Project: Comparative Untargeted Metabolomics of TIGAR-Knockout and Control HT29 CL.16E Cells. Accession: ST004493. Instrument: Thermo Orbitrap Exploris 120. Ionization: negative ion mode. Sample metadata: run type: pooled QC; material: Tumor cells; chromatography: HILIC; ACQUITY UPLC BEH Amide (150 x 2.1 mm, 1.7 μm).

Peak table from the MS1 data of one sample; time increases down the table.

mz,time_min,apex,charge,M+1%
126.9051,9.53,1.6e5,-,-
79.9573,9.53,1.6e5,-,-
83.0251,9.53,1.2e5,-,-
105.9894,9.54,1.8e5,-,-
94.9824,9.55,4.0e5,-,-
135.9482,9.55,2.5e5,-,-
135.9708,9.56,8.3e4,-,-
136.0265,9.56,3.6e5,-,-
80.9168,9.56,3.6e5,-,-
89.0428,9.56,2.7e5,-,-
112.0516,9.56,2.3e5,-,-
96.9848,9.56,2.0e5,-,-
100.0040,9.56,1.6e5,-,-
112.0153,9.57,3.9e5,-,-
109.0156,9.57,2.1e5,-,-
115.0037,9.57,1.2e5,-,-
115.0401,9.57,1.6e5,-,-
136.0265,9.58,3.8e5,-,-
87.0451,9.58,3.4e5,-,-
85.0297,9.58,4.5e5,-,-
80.9652,9.58,3.7e5,-,-
135.0427,9.58,3.6e5,-,-
94.9769,9.58,2.3e5,-,-
89.0244,9.58,2.1e5,-,-
118.9183,9.58,1.8e5,-,-
98.0247,9.58,1.7e5,-,-
135.9388,9.58,1.6e5,-,-
119.9761,9.58,1.4e5,-,-
78.9590,9.58,1.2e5,-,-
80.9169,9.59,3.4e5,-,-
87.0087,9.59,3.2e5,-,-
112.9993,9.59,2.4e5,1,6
91.0302,9.59,2.3e5,-,-
135.9384,9.59,1.1e5,-,-
85.9996,9.59,4.5e5,-,-
108.0316,9.60,1.6e5,-,-
112.0153,9.60,3.8e5,-,-
87.0451,9.60,3.4e5,-,-
100.0040,9.60,1.7e5,-,-
84.9906,9.60,1.3e5,-,-
119.0236,9.60,1.1e5,-,-
77.9696,9.61,4.7e5,-,-
98.9490,9.61,2.1e5,-,-
84.0203,9.61,1.3e5,-,-
96.9773,9.61,5.4e5,-,-
126.9051,9.61,2.2e5,-,-
94.0047,9.61,1.9e5,-,-
118.9183,9.61,1.9e5,-,-
122.9758,9.62,2.1e5,-,-
135.9481,9.63,2.7e5,-,-
112.0516,9.63,2.3e5,-,-
89.0244,9.63,1.9e5,1,6
123.0564,9.63,1.3e5,-,-
109.9420,9.64,9.5e5,-,-
139.9381,9.64,8.8e5,-,-
80.9652,9.64,3.7e5,-,-
119.0236,9.65,1.1e5,-,-
135.9708,9.65,8.1e4,-,-
85.0043,9.65,2.3e5,-,-
80.0016,9.65,2.2e5,-,-
112.0153,9.66,4.0e5,-,-
115.0036,9.66,1.2e5,-,-
109.0156,9.66,1.9e5,-,-
98.0247,9.66,1.8e5,-,-
135.9387,9.66,1.1e5,-,-
110.9399,9.67,3.1e5,-,-
117.9287,9.67,5.5e5,-,-
85.0295,9.67,5.1e5,-,-
87.0087,9.67,3.1e5,-,-
89.0428,9.67,2.5e5,-,-
119.0236,9.67,1.1e5,-,-
77.9696,9.68,4.5e5,-,-
80.0016,9.68,2.4e5,-,-
80.9168,9.68,3.8e5,-,-
109.0156,9.68,2.0e5,-,-
115.0037,9.68,1.1e5,-,-
94.9948,9.68,8.0e4,-,-
80.9652,9.69,3.4e5,-,-
141.9378,9.69,2.5e5,-,-
98.9491,9.69,2.1e5,-,-
84.9912,9.69,1.2e5,-,-
79.0176,9.69,1.0e5,-,-
111.0200,9.70,1.9e5,-,-
96.9773,9.70,5.2e5,-,-
134.0472,9.70,1.9e5,-,-
94.9770,9.70,1.7e5,-,-
118.9183,9.70,1.6e5,-,-
135.9391,9.70,1.3e5,-,-
87.0451,9.71,3.7e5,-,-
112.9993,9.71,2.4e5,-,-
80.0018,9.71,2.0e5,1,5
109.9420,9.71,1.0e6,1,3
136.0265,9.71,3.5e5,-,-
80.9168,9.71,3.4e5,-,-
96.0203,9.71,3.4e5,-,-
89.0244,9.71,2.0e5,-,-
112.0153,9.72,3.8e5,-,-
117.0208,9.72,1.6e5,-,-
98.9491,9.72,2.1e5,-,-
77.9697,9.73,3.9e5,-,-
85.0043,9.73,2.2e5,-,-
126.9050,9.73,1.7e5,-,-
94.0047,9.73,1.9e5,-,-
98.0247,9.73,1.8e5,-,-
79.9573,9.73,1.5e5,-,-
135.9708,9.73,9.2e4,-,-
95.9762,9.74,7.2e5,-,-
85.0295,9.74,4.9e5,-,-
119.0191,9.74,9.9e4,1,14
80.9652,9.75,3.7e5,-,-
91.0302,9.75,2.3e5,-,-
80.0017,9.75,2.0e5,-,-
105.9894,9.75,1.9e5,-,-
95.9801,9.76,1.0e6,-,-
85.0295,9.76,4.8e5,-,-
122.9758,9.76,2.0e5,-,-
94.9948,9.77,8.4e4,-,-
120.0166,9.77,2.9e5,-,-
109.0156,9.77,2.0e5,-,-
126.9050,9.77,1.6e5,-,-
118.0047,9.77,1.4e5,-,-
112.0153,9.78,4.1e5,-,-
80.9169,9.78,3.4e5,-,-
89.0244,9.78,1.8e5,-,-
135.9477,9.79,2.8e5,-,-
105.9894,9.79,1.8e5,-,-
137.9450,9.79,8.1e4,-,-
96.9773,9.79,4.8e5,-,-
85.0043,9.80,2.0e5,-,-
135.9387,9.80,1.1e5,-,-
72.9932,9.81,1.7e5,-,-
105.9894,9.81,1.8e5,-,-
95.9801,9.82,1.0e6,-,-
89.0428,9.82,2.4e5,-,-
119.0348,9.83,3.8e5,-,-
80.9652,9.83,3.6e5,-,-
112.0516,9.83,1.9e5,-,-
126.9051,9.83,1.8e5,-,-
109.9420,9.83,1.0e6,1,2
112.9993,9.83,2.1e5,-,-
135.9386,9.83,9.9e4,-,-
89.0244,9.84,2.0e5,-,-
119.9761,9.84,1.4e5,-,-
87.0452,9.84,3.5e5,-,-
111.0200,9.85,1.9e5,-,-
96.9848,9.85,1.8e5,-,-
95.9801,9.85,1.0e6,-,-
87.0451,9.85,3.6e5,-,-
112.9993,9.85,2.3e5,-,-
72.9931,9.85,1.9e5,-,-
136.0265,9.86,3.7e5,-,-
87.0087,9.86,3.4e5,-,-
139.9381,9.86,8.7e5,-,-
110.9399,9.86,3.2e5,-,-
91.0302,9.86,2.4e5,-,-
98.0247,9.86,1.7e5,-,-
115.0037,9.86,1.1e5,-,-
85.0295,9.87,5.5e5,-,-
96.9773,9.87,4.7e5,-,-
109.9420,9.88,1.0e6,-,-
96.0203,9.88,3.4e5,-,-
105.9894,9.88,1.9e5,-,-
126.9050,9.88,1.7e5,-,-
79.9574,9.88,1.3e5,-,-
112.0154,9.90,4.1e5,-,-
110.9399,9.90,3.3e5,-,-
137.0105,9.90,1.9e5,-,-
94.9770,9.90,1.6e5,-,-
135.9386,9.90,1.0e5,-,-
80.0016,9.91,2.3e5,-,-
87.0451,9.92,3.6e5,-,-
119.0202,9.92,9.0e4,-,-
85.0295,9.92,5.2e5,-,-
112.0153,9.93,4.1e5,-,-
87.0087,9.93,3.3e5,-,-
80.0016,9.93,2.3e5,-,-
135.0425,9.93,4.0e5,-,-
112.9993,9.93,2.3e5,-,-
119.0236,9.93,1.3e5,-,-
85.0043,9.94,2.6e5,-,-
93.0094,9.95,2.6e5,-,-
91.0302,9.95,2.6e5,-,-
122.9758,9.95,2.0e5,-,-
126.9051,9.95,1.7e5,-,-
135.9395,9.95,1.2e5,-,-
112.0516,9.95,1.7e5,-,-
98.9491,9.96,2.1e5,-,-
123.0564,9.96,1.2e5,-,-
89.0428,9.97,2.5e5,-,-
119.9761,9.98,1.5e5,-,-
